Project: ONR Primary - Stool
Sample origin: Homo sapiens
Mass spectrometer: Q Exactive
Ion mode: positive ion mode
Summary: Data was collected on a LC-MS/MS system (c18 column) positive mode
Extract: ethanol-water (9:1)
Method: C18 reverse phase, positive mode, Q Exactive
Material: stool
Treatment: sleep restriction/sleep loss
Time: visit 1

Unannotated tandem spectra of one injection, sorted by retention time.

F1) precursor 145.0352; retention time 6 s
84.960:24%
97.008:8%
102.970:4%
116.966:2%
120.981:2%
121.966:13%
122.019:100%
126.955:3%
140.030:4%

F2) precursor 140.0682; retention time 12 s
67.935:6%
74.097:54%
80.945:10%
82.014:11%
98.956:3%
100.024:100%
112.967:8%
114.089:7%
116.966:63%
116.972:8%
117.946:3%
117.966:5%
117.990:5%
118.035:48%
126.972:3%
130.977:3%
135.956:3%
136.001:3%
136.045:8%
140.068:77%

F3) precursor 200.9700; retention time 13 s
84.960:21%
102.970:4%
116.988:3%
134.999:25%
136.000:3%
144.983:2%
153.009:13%
162.994:27%
163.995:3%
172.978:9%
190.989:100%
191.989:12%
200.973:18%

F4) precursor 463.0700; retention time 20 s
97.028:2%
180.974:13%
198.985:100%
199.986:6%
210.985:6%
216.996:16%
222.986:3%
228.996:13%
237.028:2%
240.996:25%
245.051:12%
259.007:14%
265.060:20%
283.005:26%
301.015:27%
302.019:3%
307.070:14%
319.026:2%
343.028:19%
463.070:2%

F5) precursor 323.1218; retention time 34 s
60.056:3%
70.066:5%
84.081:11%
130.086:4%
226.068:5%
262.119:4%
304.130:3%
305.152:3%
323.121:100%

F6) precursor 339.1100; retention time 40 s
84.081:81%
104.997:64%
144.098:69%
205.046:100%
321.182:71%

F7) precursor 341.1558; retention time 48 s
249.873:3%
263.952:4%
341.158:100%

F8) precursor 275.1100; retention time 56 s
59.050:5%
70.066:36%
106.021:6%
192.039:38%
275.110:100%

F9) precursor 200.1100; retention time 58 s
74.097:1%
93.057:6%
94.065:10%
95.049:2%
106.065:3%
107.049:25%
108.052:1%
126.091:1%
140.047:2%
153.091:1%
154.086:1%
155.070:1%
182.096:2%
200.107:100%

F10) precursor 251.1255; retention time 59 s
51.966:1%
70.065:2%
81.947:1%
83.109:2%
84.081:3%
85.065:2%
95.049:2%
107.049:2%
107.087:2%
109.065:2%
111.044:2%
125.096:2%
191.071:2%
191.105:2%
251.126:100%

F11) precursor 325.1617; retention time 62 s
59.895:1%
70.065:2%
101.012:1%
176.018:1%
195.063:1%
213.123:1%
229.193:1%
307.152:1%
325.162:100%

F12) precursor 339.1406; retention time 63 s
119.036:3%
282.067:3%
292.062:3%
339.142:100%

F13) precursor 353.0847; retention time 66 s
96.966:3%
215.776:3%
215.889:3%
224.967:2%
301.082:3%
353.084:100%

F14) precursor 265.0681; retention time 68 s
55.055:1%
64.925:1%
84.081:2%
97.064:1%
129.167:1%
144.081:2%
145.061:1%
178.085:2%
254.006:1%
265.067:100%

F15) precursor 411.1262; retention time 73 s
112.939:4%
249.074:100%
330.973:5%
381.114:6%
411.123:95%

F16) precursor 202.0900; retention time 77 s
86.097:6%
126.895:6%
127.061:6%
159.032:8%
161.060:11%
166.820:7%
168.036:10%
175.076:34%
195.134:5%
202.086:100%

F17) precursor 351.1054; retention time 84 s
68.997:4%
194.832:5%
315.089:6%
351.105:100%

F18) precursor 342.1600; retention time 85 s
90.873:14%
91.991:13%
181.050:30%
195.241:17%
210.137:13%
248.098:16%
342.160:100%

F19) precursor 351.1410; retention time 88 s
82.057:8%
160.809:10%
226.274:10%
230.223:8%
255.966:9%
273.086:9%
298.825:8%
351.143:100%

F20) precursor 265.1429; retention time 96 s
69.034:27%
93.070:28%
95.049:37%
105.070:35%
111.044:36%
119.085:66%
121.065:34%
123.080:29%
131.086:32%
135.080:93%
139.039:30%
145.101:30%
147.080:52%
159.080:43%
159.117:46%
161.096:49%
165.091:54%
173.133:29%
175.075:100%
175.111:47%
187.112:51%
201.127:49%
203.107:55%
211.112:30%
217.123:29%
229.122:37%
247.132:47%
265.142:64%

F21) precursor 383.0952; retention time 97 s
117.898:4%
126.909:4%
383.092:100%

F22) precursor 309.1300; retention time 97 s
84.081:1%
193.891:1%
233.013:2%
309.130:100%

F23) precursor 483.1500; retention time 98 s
85.035:6%
200.792:6%
281.775:8%
295.123:10%
303.091:23%
321.101:100%
339.112:76%
353.949:6%
363.112:14%
483.154:32%

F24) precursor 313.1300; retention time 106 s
78.042:7%
81.034:8%
82.875:7%
151.039:100%
169.050:9%
251.163:9%
295.150:10%

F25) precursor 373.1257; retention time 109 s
59.017:4%
66.884:5%
104.027:5%
211.144:6%
327.104:6%
373.126:100%

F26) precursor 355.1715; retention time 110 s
74.968:3%
94.963:2%
160.055:2%
205.048:4%
250.082:15%
323.111:4%
355.173:100%

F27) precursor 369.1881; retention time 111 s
143.980:2%
351.140:2%
351.181:3%
369.190:100%

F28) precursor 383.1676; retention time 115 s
218.157:2%
246.895:2%
257.197:2%
271.063:2%
365.161:2%
383.166:100%

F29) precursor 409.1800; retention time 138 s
136.062:2%
151.039:2%
264.087:1%
278.161:47%
409.184:100%

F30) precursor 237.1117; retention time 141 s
69.034:9%
93.070:9%
95.049:9%
99.044:27%
107.049:8%
107.085:7%
109.065:30%
111.080:12%
121.065:25%
125.060:15%
131.086:18%
135.044:45%
135.081:14%
145.101:13%
149.096:32%
150.091:10%
159.081:32%
163.076:14%
163.111:8%
164.107:12%
173.096:20%
177.091:76%
191.106:46%
195.102:10%
201.090:8%
219.101:66%
219.137:8%
237.110:100%

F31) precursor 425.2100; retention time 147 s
56.990:14%
65.029:15%
91.017:15%
94.020:15%
118.912:16%
127.038:17%
219.256:18%
407.206:100%

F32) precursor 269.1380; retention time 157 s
81.045:11%
81.070:14%
93.070:11%
95.049:14%
95.086:15%
97.065:12%
99.044:27%
109.065:33%
111.081:16%
119.086:11%
123.080:16%
125.060:46%
125.096:10%
126.063:11%
127.075:13%
141.091:22%
149.096:17%
163.112:11%
167.106:10%
169.087:19%
173.096:16%
187.097:11%
191.107:22%
211.095:14%
215.107:11%
233.117:16%
251.126:26%
269.136:100%

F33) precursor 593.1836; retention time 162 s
58.890:4%
63.056:6%
65.045:5%
205.048:42%
250.081:22%
251.089:11%
287.200:6%
314.048:6%
365.083:7%
457.683:5%
593.180:100%

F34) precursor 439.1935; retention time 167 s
70.066:6%
95.049:7%
111.080:4%
125.060:8%
165.055:5%
167.070:7%
213.076:6%
237.109:5%
249.111:4%
271.160:4%
421.179:6%
421.228:6%
439.191:100%

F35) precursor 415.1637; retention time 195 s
209.048:2%
227.059:32%
245.070:100%
246.073:5%
263.080:53%
264.083:3%
415.164:22%

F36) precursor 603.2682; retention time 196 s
76.890:4%
84.924:4%
153.055:8%
167.070:32%
181.049:55%
182.053:22%
185.081:9%
209.081:5%
209.870:6%
227.059:10%
245.070:100%
255.087:12%
256.090:5%
263.080:62%
415.164:80%

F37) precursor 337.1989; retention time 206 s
81.070:3%
83.049:3%
93.070:3%
95.049:4%
95.086:3%
97.065:3%
99.044:5%
107.086:4%
109.065:5%
111.081:3%
119.086:3%
123.081:5%
125.060:4%
125.096:5%
135.080:3%
137.096:3%
149.096:4%
151.076:3%
153.091:4%
161.096:3%
163.112:3%
165.091:4%
167.107:4%
221.079:2%
301.143:3%
319.153:5%
319.190:4%
337.199:100%

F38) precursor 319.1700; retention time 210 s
106.065:3%
124.076:5%
126.091:3%
132.081:3%
134.060:2%
136.075:2%
138.091:2%
148.076:94%
149.080:5%
166.086:100%
167.090:6%
176.071:4%
194.081:53%
195.085:3%
231.150:4%
259.146:4%
273.160:24%
274.163:2%
291.171:4%
301.153:11%

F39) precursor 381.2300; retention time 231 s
71.049:18%
81.070:20%
85.065:15%
93.070:16%
95.086:23%
97.065:15%
99.044:27%
107.086:20%
109.065:25%
111.081:17%
119.086:16%
121.065:15%
123.080:21%
125.060:14%
125.096:23%
133.101:15%
135.080:20%
139.075:14%
149.096:16%
151.076:16%
151.112:14%
153.091:18%
163.112:15%
165.091:15%
209.116:20%
210.121:19%
363.216:15%
381.226:100%

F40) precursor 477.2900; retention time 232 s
71.050:38%
81.070:46%
85.065:49%
93.070:37%
95.049:47%
95.086:53%
97.065:36%
99.044:95%
107.086:94%
109.065:76%
109.101:39%
119.086:44%
121.101:47%
123.080:77%
125.096:100%
127.112:37%
133.101:39%
135.081:42%
137.096:53%
145.101:47%
149.096:82%
151.076:38%
153.091:43%
161.096:42%
163.112:75%
165.091:63%
183.102:48%
189.127:38%

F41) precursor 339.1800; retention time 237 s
67.055:38%
69.034:44%
71.049:48%
81.070:65%
85.065:36%
93.070:58%
95.049:64%
95.086:57%
99.044:65%
99.080:35%
107.049:53%
107.085:64%
109.065:84%
119.085:44%
123.081:64%
125.096:67%
127.112:76%
133.065:38%
135.080:41%
137.060:47%
137.096:41%
149.060:45%
149.096:41%
151.075:46%
153.091:68%
303.195:54%
307.095:49%
339.175:100%

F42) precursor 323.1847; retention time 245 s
71.049:25%
81.070:32%
83.049:21%
93.070:36%
95.049:23%
95.086:31%
97.065:22%
99.044:25%
99.081:26%
107.085:38%
109.065:47%
109.101:24%
111.080:34%
119.085:30%
121.028:33%
121.065:22%
121.101:24%
123.080:44%
125.096:32%
135.080:44%
137.097:24%
149.096:26%
153.091:60%
161.097:23%
167.070:46%
287.164:24%
305.175:45%
323.181:100%

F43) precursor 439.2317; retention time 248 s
67.055:43%
71.050:40%
81.070:57%
83.086:38%
91.054:36%
93.070:60%
95.049:67%
95.086:61%
97.065:36%
97.101:50%
99.044:52%
105.070:37%
107.086:76%
109.065:72%
109.101:38%
111.080:44%
119.086:39%
121.101:59%
123.081:66%
125.096:100%
131.086:79%
133.101:49%
135.080:56%
145.101:42%
149.096:94%
159.081:49%
177.091:39%
251.126:49%

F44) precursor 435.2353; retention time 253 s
81.070:6%
93.070:9%
95.049:6%
95.085:7%
97.065:6%
99.044:12%
107.086:12%
109.065:10%
109.101:6%
111.080:5%
119.085:7%
121.065:8%
123.080:10%
125.060:7%
125.096:12%
127.075:6%
133.101:6%
135.080:7%
145.101:6%
149.096:9%
163.112:9%
165.091:8%
175.112:7%
183.102:9%
319.152:5%
335.182:6%
417.263:6%
435.230:100%

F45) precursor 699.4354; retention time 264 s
229.075:7%
241.112:3%
247.086:3%
251.095:4%
259.122:2%
269.106:24%
287.117:6%
333.173:10%
351.184:16%
369.195:100%
370.198:7%
387.206:42%
388.208:3%

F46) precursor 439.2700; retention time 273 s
67.055:45%
71.050:56%
81.070:76%
93.070:61%
95.049:78%
95.086:86%
97.065:50%
99.044:55%
105.070:47%
107.086:85%
109.065:67%
109.101:60%
111.080:51%
119.086:51%
121.101:55%
123.080:67%
125.096:100%
133.101:60%
135.080:51%
137.096:42%
139.075:40%
145.101:44%
147.117:42%
149.096:72%
151.112:39%
159.117:40%
161.096:40%
439.271:65%

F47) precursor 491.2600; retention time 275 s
71.049:21%
81.070:18%
93.070:21%
95.049:23%
95.086:24%
99.044:33%
107.085:36%
109.065:22%
109.101:20%
111.081:18%
119.086:19%
121.065:17%
121.101:21%
123.080:22%
125.060:15%
125.096:37%
127.112:21%
133.101:17%
135.080:26%
137.060:18%
145.101:16%
147.117:15%
149.096:27%
161.096:19%
163.112:24%
165.091:17%
335.182:32%
491.257:100%

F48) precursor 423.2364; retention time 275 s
71.049:22%
81.070:30%
83.049:20%
93.070:20%
95.049:27%
95.086:32%
97.065:20%
99.044:35%
107.086:36%
109.065:26%
109.101:19%
111.080:21%
119.086:19%
123.080:28%
125.060:18%
125.096:36%
127.075:16%
127.112:19%
133.101:15%
137.097:18%
147.080:17%
147.117:17%
149.096:21%
151.075:16%
153.091:16%
163.112:16%
165.091:20%
423.234:100%

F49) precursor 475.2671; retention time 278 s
59.050:12%
81.070:16%
85.065:13%
93.070:21%
95.049:16%
95.086:21%
99.044:24%
107.086:26%
109.065:19%
109.101:17%
119.085:17%
121.101:18%
123.081:15%
125.060:12%
125.096:29%
127.112:16%
133.101:14%
135.080:18%
137.096:13%
147.081:12%
149.097:20%
155.107:12%
161.096:14%
163.112:17%
165.091:15%
335.184:12%
457.253:13%
475.268:100%

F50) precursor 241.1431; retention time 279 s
67.055:17%
69.070:30%
79.054:26%
81.070:32%
83.049:18%
93.070:46%
95.085:28%
97.065:27%
97.101:11%
99.044:16%
101.060:11%
107.086:18%
109.065:10%
111.080:10%
119.085:13%
121.101:73%
123.080:12%
131.086:23%
135.081:10%
139.075:10%
139.112:53%
149.096:30%
167.106:17%
171.117:12%
177.091:11%
203.128:33%
223.132:26%
241.141:100%

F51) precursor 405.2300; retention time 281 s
71.049:14%
81.070:16%
83.049:13%
93.070:14%
95.049:13%
95.085:19%
97.065:10%
99.044:19%
99.080:10%
105.070:12%
107.085:21%
109.065:23%
109.101:12%
121.101:11%
123.080:17%
125.096:16%
127.075:10%
133.101:14%
135.080:13%
137.096:10%
149.096:12%
151.075:12%
153.092:13%
161.096:12%
163.112:12%
165.091:12%
167.070:10%
405.225:100%
